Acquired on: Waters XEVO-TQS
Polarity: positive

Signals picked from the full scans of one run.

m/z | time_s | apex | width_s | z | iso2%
164.337 | 139 | 1.8e7 | 25 | - | -
164.145 | 139 | 1.7e7 | 25 | - | -
164.273 | 139 | 1.7e7 | 22 | - | -
163.761 | 139 | 1.5e7 | 22 | - | -
163.825 | 139 | 1.5e7 | 22 | - | -
163.697 | 139 | 1.4e7 | 19 | - | -
164.401 | 139 | 1.3e7 | 13 | - | -
198.909 | 139 | 1.2e7 | 32 | - | -
157.871 | 139 | 1.0e7 | 16 | - | -
139.561 | 139 | 1.0e7 | 41 | - | -
199.101 | 139 | 9.9e6 | 28 | - | -
157.743 | 139 | 9.8e6 | 16 | - | -
140.073 | 142 | 2.2e7 | 66 | - | -
139.817 | 142 | 2.0e7 | 70 | - | -
139.753 | 142 | 1.7e7 | 79 | - | -
140.137 | 142 | 1.7e7 | 76 | - | -
157.935 | 142 | 1.2e7 | 16 | - | -
157.999 | 142 | 1.1e7 | 28 | - | -
199.037 | 142 | 1.1e7 | 35 | - | -
198.781 | 142 | 1.1e7 | 28 | - | -
199.229 | 142 | 1.0e7 | 19 | - | -
158.127 | 142 | 9.8e6 | 25 | - | -
149.932 | 146 | 2.0e7 | 35 | - | -
150.381 | 146 | 1.6e7 | 35 | - | -
361.322 | 149 | 1.3e8 | 266 | - | -
150.189 | 149 | 2.4e7 | 35 | - | -
150.125 | 149 | 2.3e7 | 32 | - | -
150.060 | 149 | 2.2e7 | 35 | - | -
149.804 | 149 | 2.1e7 | 32 | - | -
149.868 | 149 | 2.0e7 | 35 | - | -
666.016 | 149 | 2.0e7 | 423 | - | -
149.740 | 149 | 1.8e7 | 32 | - | -
150.317 | 149 | 1.8e7 | 32 | - | -
666.464 | 149 | 1.6e7 | 432 | - | -
149.676 | 149 | 1.6e7 | 32 | - | -
446.269 | 149 | 1.5e7 | 417 | - | -
534.605 | 149 | 1.5e7 | 85 | - | -
665.824 | 149 | 1.4e7 | 420 | - | -
401.779 | 149 | 1.2e7 | 155 | - | -
753.834 | 149 | 1.2e7 | 309 | - | -
683.746 | 149 | 1.2e7 | 25 | - | -
665.696 | 149 | 1.2e7 | 258 | - | -
797.807 | 149 | 1.0e7 | 41 | - | -
361.386 | 152 | 1.3e8 | 259 | - | -
149.996 | 152 | 2.3e7 | 35 | - | -
150.253 | 152 | 2.2e7 | 32 | - | -
666.080 | 152 | 1.9e7 | 127 | - | -
401.971 | 152 | 1.7e7 | 287 | - | -
401.843 | 152 | 1.5e7 | 117 | - | -
446.077 | 152 | 1.5e7 | 114 | - | -
446.013 | 152 | 1.5e7 | 133 | - | -
622.618 | 152 | 1.2e7 | 341 | - | -
753.898 | 152 | 1.1e7 | 296 | - | -
798.127 | 152 | 1.1e7 | 350 | - | -
711.014 | 152 | 1.1e7 | 89 | - | -
518.282 | 152 | 1.1e7 | 22 | - | -
798.063 | 152 | 1.1e7 | 290 | - | -
564.114 | 152 | 1.1e7 | 22 | - | -
583.957 | 152 | 1.1e7 | 22 | - | -
518.474 | 152 | 1.0e7 | 16 | - | -
564.178 | 152 | 1.0e7 | 16 | - | -
490.565 | 152 | 1.0e7 | 357 | - | -
150.445 | 152 | 1.0e7 | 28 | - | -
534.669 | 152 | 9.9e6 | 41 | - | -
430.073 | 152 | 9.9e6 | 54 | - | -
430.329 | 152 | 9.8e6 | 120 | - | -
797.935 | 152 | 9.8e6 | 357 | - | -
622.554 | 155 | 1.5e7 | 127 | - | -
540.174 | 155 | 1.1e7 | 117 | - | -
622.682 | 155 | 1.1e7 | 47 | - | -
540.430 | 155 | 1.1e7 | 139 | - | -
430.137 | 155 | 1.1e7 | 35 | - | -
606.360 | 155 | 1.0e7 | 16 | - | -
798.319 | 155 | 1.0e7 | 426 | - | -
798.447 | 155 | 1.0e7 | 360 | - | -
540.494 | 155 | 1.0e7 | 104 | - | -
584.597 | 158 | 1.0e7 | 111 | - | -
359.786 | 165 | 1.3e8 | 363 | - | -
360.682 | 171 | 1.3e8 | 328 | - | -
751.658 | 171 | 1.4e7 | 243 | - | -
751.594 | 171 | 1.4e7 | 262 | - | -
140.137 | 171 | 1.3e7 | 60 | - | -
139.753 | 171 | 1.1e7 | 63 | - | -
117.729 | 171 | 1.0e7 | 284 | - | -
140.073 | 177 | 1.4e7 | 54 | - | -
139.881 | 177 | 1.2e7 | 76 | - | -
139.625 | 177 | 1.1e7 | 47 | - | -
139.945 | 180 | 1.4e7 | 57 | - | -
139.817 | 180 | 1.2e7 | 79 | - | -
139.689 | 184 | 1.2e7 | 54 | - | -
140.009 | 190 | 1.2e7 | 60 | - | -
751.082 | 193 | 2.5e7 | 265 | - | -
750.570 | 193 | 1.9e7 | 262 | - | -
129.061 | 199 | 1.5e7 | 47 | - | -
128.997 | 199 | 1.4e7 | 41 | - | -
117.985 | 212 | 1.6e7 | 127 | - | -
118.113 | 215 | 1.6e7 | 123 | - | -
359.786 | 218 | 1.3e8 | 363 | - | -
118.241 | 218 | 1.4e7 | 127 | - | -
446.461 | 218 | 9.9e6 | 290 | - | -
118.305 | 221 | 1.2e7 | 130 | - | -
117.793 | 221 | 1.2e7 | 287 | - | -
123.939 | 225 | 9.8e6 | 57 | - | -
750.954 | 234 | 2.4e7 | 255 | - | -
750.634 | 234 | 2.0e7 | 249 | - | -
118.049 | 234 | 1.5e7 | 130 | - | -
750.506 | 234 | 1.5e7 | 265 | - | -
117.857 | 234 | 1.3e7 | 296 | - | -
752.042 | 234 | 1.2e7 | 268 | - | -
333.539 | 237 | 1.3e8 | 363 | - | -
750.826 | 237 | 2.3e7 | 255 | - | -
751.210 | 237 | 2.2e7 | 227 | - | -
118.177 | 237 | 1.5e7 | 127 | - | -
751.914 | 237 | 1.5e7 | 239 | - | -
752.170 | 237 | 1.1e7 | 236 | - | -
332.899 | 240 | 1.3e8 | 363 | - | -
750.762 | 240 | 2.4e7 | 252 | - | -
752.106 | 240 | 1.2e7 | 236 | - | -
751.722 | 244 | 1.1e7 | 236 | - | -
751.786 | 247 | 1.2e7 | 258 | - | -
751.018 | 250 | 2.4e7 | 252 | - | -
751.274 | 250 | 1.9e7 | 252 | - | -
751.402 | 253 | 1.5e7 | 262 | - | -
360.618 | 256 | 1.3e8 | 363 | - | -
751.978 | 256 | 1.2e7 | 262 | - | -
750.890 | 259 | 2.3e7 | 255 | - | -
750.698 | 259 | 2.2e7 | 249 | - | -
751.850 | 259 | 1.2e7 | 239 | - | -
753.770 | 259 | 9.8e6 | 303 | - | -
751.146 | 263 | 2.1e7 | 265 | - | -
751.338 | 263 | 2.0e7 | 227 | - | -
750.442 | 263 | 1.1e7 | 239 | - | -
751.530 | 269 | 1.3e7 | 249 | - | -
752.234 | 269 | 1.1e7 | 236 | - | -
332.835 | 275 | 1.3e8 | 363 | - | -
332.963 | 275 | 1.3e8 | 363 | - | -
754.474 | 282 | 1.2e7 | 360 | - | -
331.747 | 291 | 1.3e8 | 382 | - | -
333.411 | 297 | 1.3e8 | 366 | - | -
333.347 | 297 | 1.3e8 | 366 | - | -
333.027 | 297 | 1.3e8 | 363 | - | -
150.189 | 297 | 2.1e7 | 195 | - | -
150.125 | 297 | 1.8e7 | 214 | - | -
149.804 | 297 | 1.8e7 | 211 | - | -
149.868 | 297 | 1.7e7 | 201 | - | -
754.282 | 297 | 1.3e7 | 436 | - | -
149.740 | 301 | 1.7e7 | 208 | - | -
149.676 | 301 | 1.3e7 | 72 | - | -
333.155 | 307 | 1.3e8 | 376 | - | -
359.850 | 307 | 1.3e8 | 369 | - | -
331.747 | 328 | 1.3e8 | 382 | - | -
118.369 | 338 | 1.2e7 | 157 | - | -
445.757 | 347 | 9.9e6 | 290 | - | -
117.921 | 350 | 1.5e7 | 154 | - | -
359.978 | 357 | 1.3e8 | 382 | - | -
360.426 | 388 | 1.3e8 | 382 | - | -
360.106 | 388 | 1.3e8 | 385 | - | -
360.042 | 388 | 1.3e8 | 385 | - | -
359.978 | 388 | 1.3e8 | 382 | - | -
360.490 | 388 | 1.3e8 | 382 | - | -
332.643 | 398 | 1.3e8 | 394 | - | -
150.381 | 410 | 1.4e7 | 224 | - | -
149.996 | 414 | 1.9e7 | 205 | - | -
149.932 | 414 | 1.8e7 | 220 | - | -
150.060 | 414 | 1.7e7 | 220 | - | -
150.253 | 414 | 1.6e7 | 217 | - | -
150.317 | 420 | 1.6e7 | 224 | - | -
149.996 | 546 | 1.7e7 | 32 | - | -
150.060 | 546 | 1.4e7 | 38 | - | -
150.125 | 546 | 1.4e7 | 35 | - | -
149.868 | 546 | 1.4e7 | 41 | - | -
150.317 | 546 | 9.8e6 | 44 | - | -
750.890 | 550 | 9.5e7 | 10 | - | -
751.018 | 550 | 9.0e7 | 10 | - | -
751.082 | 550 | 8.9e7 | 10 | - | -
750.826 | 550 | 8.7e7 | 13 | - | -
750.954 | 550 | 8.7e7 | 10 | - | -
750.762 | 550 | 8.7e7 | 10 | - | -
751.146 | 550 | 8.4e7 | 10 | - | -
750.698 | 550 | 8.1e7 | 10 | - | -
750.634 | 550 | 8.1e7 | 10 | - | -
750.570 | 550 | 7.4e7 | 10 | - | -
751.274 | 550 | 7.2e7 | 10 | - | -
751.210 | 550 | 7.0e7 | 10 | - | -
750.506 | 550 | 5.9e7 | 10 | - | -
751.338 | 550 | 5.7e7 | 10 | - | -
751.530 | 550 | 4.7e7 | 10 | - | -
751.466 | 550 | 4.7e7 | 10 | - | -
751.914 | 550 | 4.4e7 | 10 | - | -
751.402 | 550 | 4.3e7 | 10 | - | -
751.722 | 550 | 4.3e7 | 10 | - | -
751.594 | 550 | 4.3e7 | 10 | - | -
751.850 | 550 | 4.2e7 | 10 | - | -
751.786 | 550 | 4.1e7 | 10 | - | -
751.658 | 550 | 4.0e7 | 10 | - | -
750.442 | 550 | 4.0e7 | 10 | - | -
752.042 | 550 | 4.0e7 | 10 | - | -
751.978 | 550 | 3.8e7 | 10 | - | -
752.170 | 550 | 3.8e7 | 10 | - | -
752.234 | 550 | 3.7e7 | 10 | - | -
